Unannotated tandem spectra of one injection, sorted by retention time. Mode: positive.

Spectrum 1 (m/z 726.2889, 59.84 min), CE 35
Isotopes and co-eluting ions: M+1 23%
(401.400, 56);
(418.316, 57);
(476.358, 47);
(548.451, 32);
(562.383, 42);
(578.395, 44);
(579.347, 658);
(596.225, 154);
(597.443, 202);
(633.301, 72);
(651.528, 47);
(707.806, 226);
(708.419, 999)

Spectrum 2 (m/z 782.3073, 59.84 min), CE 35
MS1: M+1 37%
(552.432, 42);
(560.381, 45);
(561.346, 103);
(562.356, 128);
(578.316, 79);
(579.329, 238);
(580.441, 219);
(635.425, 202);
(636.413, 999);
(637.399, 969);
(653.460, 181);
(654.376, 980);
(655.449, 837);
(691.390, 46);
(707.488, 44);
(708.417, 221);
(709.341, 315);
(765.422, 93);
(766.477, 100)

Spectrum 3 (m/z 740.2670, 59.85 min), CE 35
(259.284, 31);
(273.190, 39);
(341.377, 57);
(433.308, 90);
(449.210, 36);
(565.340, 44);
(566.463, 42);
(570.392, 50);
(576.459, 62);
(577.393, 35);
(592.707, 36);
(593.486, 427);
(594.373, 999);
(611.331, 515);
(612.387, 450);
(647.123, 32);
(665.359, 124);
(666.508, 72);
(705.462, 42);
(722.417, 314);
(723.362, 895)

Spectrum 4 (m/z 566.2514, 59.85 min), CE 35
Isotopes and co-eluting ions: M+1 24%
(184.113, 44);
(221.113, 32);
(259.210, 83);
(261.173, 55);
(291.156, 86);
(367.275, 116);
(387.661, 32);
(388.361, 86);
(401.341, 41);
(402.319, 36);
(419.265, 410);
(420.285, 244);
(421.320, 46);
(437.208, 224);
(438.337, 50);
(463.347, 48);
(473.271, 101);
(474.337, 46);
(491.372, 116);
(505.259, 59);
(548.321, 999);
(549.304, 437)

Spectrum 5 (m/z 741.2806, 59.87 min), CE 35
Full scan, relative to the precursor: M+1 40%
(320.159, 38);
(341.144, 54);
(433.274, 132);
(508.194, 30);
(525.169, 32);
(565.308, 57);
(570.329, 47);
(576.316, 32);
(593.286, 332);
(594.407, 999);
(611.264, 600);
(612.298, 421);
(665.322, 150);
(666.384, 84);
(704.312, 31);
(705.408, 48);
(722.488, 260);
(723.446, 796)

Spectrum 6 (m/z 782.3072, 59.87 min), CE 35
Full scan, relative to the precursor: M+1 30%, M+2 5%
(560.362, 42);
(561.324, 129);
(562.321, 88);
(578.392, 104);
(579.309, 205);
(580.296, 163);
(635.532, 236);
(636.424, 999);
(637.394, 636);
(653.535, 312);
(654.394, 983);
(655.319, 571);
(690.381, 40);
(707.429, 37);
(708.384, 272);
(709.346, 156);
(765.406, 120);
(766.459, 75)

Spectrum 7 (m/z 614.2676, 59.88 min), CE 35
(467.285, 488);
(485.235, 83);
(539.263, 44);
(563.886, 44);
(564.510, 114);
(582.388, 33);
(595.574, 202);
(596.398, 999)

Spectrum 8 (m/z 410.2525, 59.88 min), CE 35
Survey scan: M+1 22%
(116.037, 103);
(153.098, 64);
(166.110, 56);
(184.144, 94);
(210.042, 50);
(230.099, 52);
(250.247, 53);
(263.211, 262);
(275.180, 457);
(289.314, 51);
(319.279, 76);
(342.226, 62);
(346.268, 317);
(350.422, 68);
(351.302, 57);
(360.259, 628);
(364.110, 114);
(366.405, 57);
(373.325, 82);
(374.202, 83);
(377.315, 93);
(378.436, 357);
(382.368, 203);
(388.218, 85);
(391.430, 348);
(392.340, 999);
(400.949, 51);
(402.001, 197)

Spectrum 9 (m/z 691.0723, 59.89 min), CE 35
(350.371, 141);
(361.144, 202);
(401.180, 151);
(463.461, 158);
(509.268, 279);
(513.380, 143);
(514.919, 118);
(516.262, 114);
(520.395, 125);
(521.061, 168);
(529.256, 145);
(543.370, 220);
(561.695, 120);
(580.605, 159);
(588.116, 423);
(615.330, 148);
(629.635, 120);
(644.543, 292);
(645.426, 322);
(646.212, 229);
(647.129, 398);
(655.334, 181);
(659.365, 163);
(662.497, 170);
(667.183, 114);
(672.156, 976);
(673.152, 999);
(674.205, 358)

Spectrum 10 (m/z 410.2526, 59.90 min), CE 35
(116.058, 111);
(210.123, 45);
(230.027, 61);
(237.245, 76);
(249.194, 43);
(250.214, 57);
(257.238, 60);
(262.719, 70);
(263.330, 120);
(275.201, 364);
(289.106, 45);
(294.203, 47);
(295.234, 50);
(332.282, 48);
(342.304, 117);
(346.082, 352);
(350.727, 80);
(360.262, 561);
(373.357, 39);
(374.254, 47);
(377.350, 75);
(378.350, 174);
(382.290, 217);
(388.296, 73);
(391.467, 226);
(392.324, 999);
(393.369, 56);
(402.367, 144)

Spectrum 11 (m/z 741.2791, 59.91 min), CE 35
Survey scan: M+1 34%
(273.145, 45);
(320.106, 73);
(434.315, 30);
(449.149, 40);
(593.315, 45);
(594.395, 999);
(595.387, 655);
(612.221, 413);
(613.346, 232);
(666.395, 78);
(667.405, 57);
(705.334, 42);
(723.389, 780);
(724.371, 582)

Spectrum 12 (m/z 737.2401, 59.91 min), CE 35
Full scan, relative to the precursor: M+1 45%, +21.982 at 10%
(234.085, 160);
(235.014, 309);
(271.222, 337);
(315.188, 155);
(415.104, 241);
(433.346, 330);
(486.475, 757);
(503.282, 156);
(504.472, 442);
(519.079, 627);
(560.410, 167);
(578.580, 156);
(605.268, 209);
(607.087, 451);
(618.498, 236);
(622.711, 154);
(658.197, 163);
(664.269, 285);
(669.720, 204);
(670.449, 208);
(676.872, 154);
(678.430, 339);
(693.044, 783);
(700.212, 231);
(701.083, 204);
(718.489, 999);
(719.339, 989);
(728.167, 209)

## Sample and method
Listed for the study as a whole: Petroselinum crispum, blank sample
Mass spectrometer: LTQ-FT (Thermo Fisher Scientific)
Run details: treatment: cultivation shelf grown; cultivar: Paramount; tissue: root; organism: Petroselinum crispum
Title: LC-MS analysis of parsley
Repository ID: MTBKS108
